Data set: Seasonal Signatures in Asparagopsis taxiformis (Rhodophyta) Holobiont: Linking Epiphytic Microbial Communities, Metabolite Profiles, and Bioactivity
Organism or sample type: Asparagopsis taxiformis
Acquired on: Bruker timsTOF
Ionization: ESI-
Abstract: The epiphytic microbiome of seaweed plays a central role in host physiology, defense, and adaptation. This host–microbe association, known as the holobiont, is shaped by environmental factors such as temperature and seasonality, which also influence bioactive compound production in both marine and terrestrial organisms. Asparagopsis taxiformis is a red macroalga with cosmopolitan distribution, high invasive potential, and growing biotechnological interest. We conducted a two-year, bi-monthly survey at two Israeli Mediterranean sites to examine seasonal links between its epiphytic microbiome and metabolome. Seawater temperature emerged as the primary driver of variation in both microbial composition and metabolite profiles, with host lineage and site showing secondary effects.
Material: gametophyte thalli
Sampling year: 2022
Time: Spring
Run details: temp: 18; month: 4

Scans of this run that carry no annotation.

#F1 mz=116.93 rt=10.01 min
# vs, over 50%
100.93, 116.93

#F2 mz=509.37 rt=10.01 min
# vs, over 50%
509.27

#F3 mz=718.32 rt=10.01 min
# vs, over 50%
312.29
# m, 5 to 20%
116.93, 126.91, 313.30

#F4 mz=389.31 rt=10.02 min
# vs, over 50%
329.29
# s, 20 to 50%
272.16

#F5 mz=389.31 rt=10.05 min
# vs, over 50%
329.29

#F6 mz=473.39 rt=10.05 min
# vs, over 50%
473.38
# m, 5 to 20%
387.28

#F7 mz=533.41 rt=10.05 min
# vs, over 50%
473.39
# s, 20 to 50%
474.39
# m, 5 to 20%
475.39
# w, up to 5%
533.35

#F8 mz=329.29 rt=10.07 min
# vs, over 50%
329.29
# s, 20 to 50%
283.26
# m, 5 to 20%
311.28, 313.26
# w, up to 5%
217.72, 311.24

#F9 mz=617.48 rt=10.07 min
# vs, over 50%
363.19, 531.37, 601.45
# s, 20 to 50%
126.90, 364.19, 532.38, 602.45, 617.48
# m, 5 to 20%
533.38, 601.42

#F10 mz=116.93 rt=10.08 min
# vs, over 50%
116.93
# s, 20 to 50%
100.93

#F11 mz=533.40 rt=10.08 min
# vs, over 50%
473.39
# s, 20 to 50%
474.39
# m, 5 to 20%
475.39
# w, up to 5%
533.35

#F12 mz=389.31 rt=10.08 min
# vs, over 50%
329.29

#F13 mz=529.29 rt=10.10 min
# vs, over 50%
529.47
# s, 20 to 50%
126.91

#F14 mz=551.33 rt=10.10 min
# vs, over 50%
533.35
# s, 20 to 50%
334.24

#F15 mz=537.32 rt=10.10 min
# vs, over 50%
475.39
# s, 20 to 50%
126.91, 126.92, 474.39, 476.39, 477.38
# m, 5 to 20%
389.26

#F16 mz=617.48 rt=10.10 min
# vs, over 50%
126.91, 363.18, 531.37, 601.45
# s, 20 to 50%
364.19, 532.38, 602.45, 617.49
# m, 5 to 20%
180.07, 531.35

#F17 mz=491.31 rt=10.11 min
# vs, over 50%
126.90, 253.10, 475.38

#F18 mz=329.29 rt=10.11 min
# vs, over 50%
329.29
# s, 20 to 50%
283.27
# m, 5 to 20%
284.27, 311.28, 312.28, 313.26
# w, up to 5%
295.25

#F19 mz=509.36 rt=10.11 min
# vs, over 50%
126.91

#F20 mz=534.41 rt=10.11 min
# vs, over 50%
473.39
# s, 20 to 50%
474.39
# m, 5 to 20%
126.91, 475.39
# w, up to 5%
219.09, 476.39

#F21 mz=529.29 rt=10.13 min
# vs, over 50%
529.46
# s, 20 to 50%
528.46

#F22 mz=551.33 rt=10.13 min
# vs, over 50%
126.90, 533.36

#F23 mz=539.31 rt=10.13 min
# vs, over 50%
124.92, 126.90, 389.26
# s, 20 to 50%
126.92

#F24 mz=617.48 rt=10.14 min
# vs, over 50%
126.90, 363.19, 531.37, 601.45
# s, 20 to 50%
284.27, 364.18, 532.37, 533.38, 602.45, 617.48

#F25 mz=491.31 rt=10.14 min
# vs, over 50%
126.90, 433.32, 445.37

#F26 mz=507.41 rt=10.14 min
# vs, over 50%
445.36

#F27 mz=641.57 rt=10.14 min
# vs, over 50%
126.91, 641.58
# s, 20 to 50%
161.10
# m, 5 to 20%
309.28

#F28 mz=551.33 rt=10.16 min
# vs, over 50%
533.35, 534.35, 535.35
# s, 20 to 50%
219.09, 271.17

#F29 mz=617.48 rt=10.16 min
# vs, over 50%
363.18, 601.45
# s, 20 to 50%
126.91, 531.37, 532.37, 602.46, 617.49
# m, 5 to 20%
140.99, 283.26, 364.19

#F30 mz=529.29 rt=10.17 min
# vs, over 50%
116.89, 282.24, 510.24, 527.44, 529.46

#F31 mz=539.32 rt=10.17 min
# vs, over 50%
389.26, 390.26, 449.37

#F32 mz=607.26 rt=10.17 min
# vs, over 50%
116.93
# s, 20 to 50%
363.17, 531.37

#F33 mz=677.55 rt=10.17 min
# vs, over 50%
126.90

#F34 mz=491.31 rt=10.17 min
# vs, over 50%
116.93

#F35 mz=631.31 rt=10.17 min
# vs, over 50%
124.93, 126.91, 274.02, 428.92

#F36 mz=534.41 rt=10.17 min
# vs, over 50%
473.38
# s, 20 to 50%
474.39
# m, 5 to 20%
475.39
# w, up to 5%
126.90

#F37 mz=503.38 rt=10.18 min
# vs, over 50%
443.35

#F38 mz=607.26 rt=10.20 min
# vs, over 50%
116.93, 126.91
# s, 20 to 50%
130.96

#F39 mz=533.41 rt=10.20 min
# vs, over 50%
473.39
# s, 20 to 50%
474.39
# m, 5 to 20%
475.38
# w, up to 5%
533.35

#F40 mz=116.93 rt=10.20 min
# vs, over 50%
100.93, 116.93

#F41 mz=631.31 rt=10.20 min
# vs, over 50%
126.90, 166.87, 236.07, 391.34

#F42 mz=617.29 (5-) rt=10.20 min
# vs, over 50%
617.48
# s, 20 to 50%
124.93, 126.91, 126.92, 140.99, 283.26, 284.27, 363.18, 619.49
# m, 5 to 20%
601.45

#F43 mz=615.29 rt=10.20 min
# vs, over 50%
283.26
# s, 20 to 50%
126.91, 284.27, 363.18, 531.37, 601.45
# m, 5 to 20%
126.92
# w, up to 5%
364.19, 381.20, 602.45

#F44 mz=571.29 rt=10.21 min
# vs, over 50%
126.90, 511.26

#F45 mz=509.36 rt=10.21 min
# vs, over 50%
126.90, 363.19
# s, 20 to 50%
433.27

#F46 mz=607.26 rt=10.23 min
# vs, over 50%
116.93, 126.90, 531.37

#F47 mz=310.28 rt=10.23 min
# vs, over 50%
265.26, 310.28
# s, 20 to 50%
154.05, 157.87, 165.01

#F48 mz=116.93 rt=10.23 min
# vs, over 50%
100.93, 116.93

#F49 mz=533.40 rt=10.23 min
# vs, over 50%
473.39
# s, 20 to 50%
474.39
# m, 5 to 20%
475.38, 533.35

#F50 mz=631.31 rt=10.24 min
# vs, over 50%
126.91

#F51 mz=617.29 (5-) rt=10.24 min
# vs, over 50%
617.48
# s, 20 to 50%
140.99, 283.27, 363.18
# m, 5 to 20%
126.90, 126.92, 140.94, 284.27, 532.38, 619.49

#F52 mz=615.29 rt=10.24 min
# vs, over 50%
283.27
# s, 20 to 50%
126.90, 284.27, 363.18, 531.37, 601.46
# m, 5 to 20%
124.92, 126.92, 138.94, 602.45

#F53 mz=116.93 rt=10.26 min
# vs, over 50%
100.93, 116.93

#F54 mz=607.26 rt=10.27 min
# vs, over 50%
116.93

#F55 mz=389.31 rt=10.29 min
# vs, over 50%
389.30
# s, 20 to 50%
329.29

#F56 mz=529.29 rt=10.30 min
# vs, over 50%
126.90, 389.25, 527.45, 529.46

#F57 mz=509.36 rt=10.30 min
# vs, over 50%
363.19

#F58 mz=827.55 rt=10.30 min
# vs, over 50%
255.23, 281.25
# s, 20 to 50%
282.25, 491.33, 755.57
# m, 5 to 20%
116.93, 126.90, 235.08, 256.24, 756.57

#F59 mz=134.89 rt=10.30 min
# vs, over 50%
134.90

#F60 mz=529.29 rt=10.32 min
# vs, over 50%
529.46

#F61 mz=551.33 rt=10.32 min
# vs, over 50%
138.94, 140.94, 533.35, 534.35
# s, 20 to 50%
126.90, 533.38

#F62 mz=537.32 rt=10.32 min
# vs, over 50%
124.92, 475.39
# s, 20 to 50%
126.92, 389.26, 476.38
# m, 5 to 20%
126.91, 226.07

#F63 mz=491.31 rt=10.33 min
# vs, over 50%
126.91

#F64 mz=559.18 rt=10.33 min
# vs, over 50%
124.92, 126.92
# s, 20 to 50%
103.62
# m, 5 to 20%
227.20

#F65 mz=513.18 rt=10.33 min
# vs, over 50%
326.93

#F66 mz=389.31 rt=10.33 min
# vs, over 50%
329.29, 389.31
# s, 20 to 50%
100.93, 329.28, 330.30

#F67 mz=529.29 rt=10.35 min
# vs, over 50%
529.46
# s, 20 to 50%
528.44

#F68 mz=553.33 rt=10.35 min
# vs, over 50%
140.94, 534.36, 535.32
# s, 20 to 50%
138.94, 138.94, 509.27, 533.36, 534.33, 535.34

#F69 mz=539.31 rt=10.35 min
# vs, over 50%
124.92, 126.92
# s, 20 to 50%
389.25
# m, 5 to 20%
477.38

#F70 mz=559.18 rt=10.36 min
# vs, over 50%
124.93, 126.92
# m, 5 to 20%
111.04, 128.92, 227.21

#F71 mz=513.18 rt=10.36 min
# vs, over 50%
435.26

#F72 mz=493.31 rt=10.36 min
# vs, over 50%
363.18, 433.26
# m, 5 to 20%
162.02

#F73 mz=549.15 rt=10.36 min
# vs, over 50%
533.35
# s, 20 to 50%
138.94, 209.15, 216.83, 531.38

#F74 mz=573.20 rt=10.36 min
# vs, over 50%
140.94
# s, 20 to 50%
126.90, 138.94, 241.22

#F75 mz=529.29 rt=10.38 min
# vs, over 50%
467.23, 529.46
# s, 20 to 50%
126.90, 199.17, 377.30, 527.45

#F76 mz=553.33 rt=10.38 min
# vs, over 50%
126.91, 140.94, 534.35, 535.36
# s, 20 to 50%
109.03, 126.92, 533.35

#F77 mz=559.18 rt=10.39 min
# vs, over 50%
124.92, 126.92
# m, 5 to 20%
155.05

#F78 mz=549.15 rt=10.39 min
# vs, over 50%
116.89, 124.92, 126.90, 126.91, 138.94, 172.84, 325.25, 392.28, 533.36

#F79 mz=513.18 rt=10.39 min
# vs, over 50%
126.90

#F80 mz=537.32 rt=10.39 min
# vs, over 50%
475.38
# s, 20 to 50%
126.92, 476.39
# m, 5 to 20%
124.93, 126.90, 389.25, 474.39, 537.42

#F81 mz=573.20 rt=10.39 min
# vs, over 50%
138.94, 140.94
# s, 20 to 50%
241.21

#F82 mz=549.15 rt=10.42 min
# vs, over 50%
138.94, 533.35
# s, 20 to 50%
161.05

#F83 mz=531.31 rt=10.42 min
# vs, over 50%
473.39
# m, 5 to 20%
529.46
# w, up to 5%
126.91

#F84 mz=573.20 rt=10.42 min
# vs, over 50%
140.94, 149.30

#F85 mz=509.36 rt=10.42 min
# vs, over 50%
336.33

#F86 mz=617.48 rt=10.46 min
# vs, over 50%
363.18, 531.37, 601.45
# s, 20 to 50%
126.90, 364.19, 532.37, 602.45, 617.48
# m, 5 to 20%
109.00, 124.92

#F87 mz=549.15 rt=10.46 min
# vs, over 50%
126.91, 328.27, 487.38, 533.35
# s, 20 to 50%
531.37

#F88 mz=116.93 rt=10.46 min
# vs, over 50%
116.93
# m, 5 to 20%
100.93, 116.90

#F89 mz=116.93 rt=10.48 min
# vs, over 50%
100.93, 116.93

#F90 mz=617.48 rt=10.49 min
# vs, over 50%
363.18, 531.37, 601.45
# s, 20 to 50%
364.19, 532.37, 602.45, 617.48
# m, 5 to 20%
126.90, 603.45, 603.46

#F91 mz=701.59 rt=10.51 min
# vs, over 50%
641.57, 642.58
# m, 5 to 20%
643.58

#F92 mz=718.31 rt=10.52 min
# vs, over 50%
312.29
# s, 20 to 50%
313.30
# m, 5 to 20%
116.93, 126.90, 223.17, 297.25

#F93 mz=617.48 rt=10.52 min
# vs, over 50%
363.19, 531.37, 601.45
# s, 20 to 50%
364.19, 532.37, 602.46, 617.48
# m, 5 to 20%
126.91, 365.17, 365.19

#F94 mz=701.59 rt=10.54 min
# vs, over 50%
641.57
# s, 20 to 50%
642.58
# m, 5 to 20%
643.57

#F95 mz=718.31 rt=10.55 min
# vs, over 50%
312.29
# m, 5 to 20%
116.93, 313.29, 328.29, 670.62, 673.43, 718.60

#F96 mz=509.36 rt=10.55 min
# vs, over 50%
126.90, 363.18, 364.18, 433.26, 509.25, 509.27

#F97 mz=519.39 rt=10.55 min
# vs, over 50%
473.38
# s, 20 to 50%
474.39
# m, 5 to 20%
221.16, 475.38
# w, up to 5%
219.09

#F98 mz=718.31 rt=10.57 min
# vs, over 50%
312.29
# s, 20 to 50%
313.29
# m, 5 to 20%
126.90, 282.98, 283.28, 598.27, 657.54

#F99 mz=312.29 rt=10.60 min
# vs, over 50%
264.27

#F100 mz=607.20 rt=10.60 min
# vs, over 50%
126.91
# s, 20 to 50%
116.93, 172.91
# m, 5 to 20%
306.20, 531.37

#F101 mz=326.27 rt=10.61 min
# vs, over 50%
282.27

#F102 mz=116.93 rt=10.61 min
# vs, over 50%
116.93
# s, 20 to 50%
100.93

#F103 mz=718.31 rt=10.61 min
# vs, over 50%
312.29
# m, 5 to 20%
116.93, 313.29, 313.32, 314.30, 501.69, 578.27
# w, up to 5%
126.90, 312.43, 534.29

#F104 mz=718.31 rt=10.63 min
# vs, over 50%
312.29
# s, 20 to 50%
313.29
# w, up to 5%
116.93

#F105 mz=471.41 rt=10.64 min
# vs, over 50%
457.35

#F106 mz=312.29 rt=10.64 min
# vs, over 50%
221.07, 312.29, 312.30

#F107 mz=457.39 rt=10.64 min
# vs, over 50%
126.91, 365.17, 435.28

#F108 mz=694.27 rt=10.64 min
# vs, over 50%
116.93, 126.91
# s, 20 to 50%
130.95, 283.27, 677.46

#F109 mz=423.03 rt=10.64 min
# vs, over 50%
109.03, 423.42

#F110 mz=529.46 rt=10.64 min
# vs, over 50%
529.46
# m, 5 to 20%
126.90

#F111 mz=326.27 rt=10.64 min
# vs, over 50%
325.18

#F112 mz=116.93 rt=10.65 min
# vs, over 50%
116.93
# s, 20 to 50%
100.93

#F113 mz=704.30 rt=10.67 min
# vs, over 50%
642.58
# s, 20 to 50%
643.58
# m, 5 to 20%
641.57, 644.58

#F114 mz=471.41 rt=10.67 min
# vs, over 50%
126.90, 219.09, 409.26, 410.26

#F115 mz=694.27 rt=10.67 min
# vs, over 50%
126.90, 305.23

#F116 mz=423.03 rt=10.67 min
# vs, over 50%
365.17

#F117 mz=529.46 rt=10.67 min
# vs, over 50%
529.46
# m, 5 to 20%
126.91

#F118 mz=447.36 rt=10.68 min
# vs, over 50%
363.18, 433.27
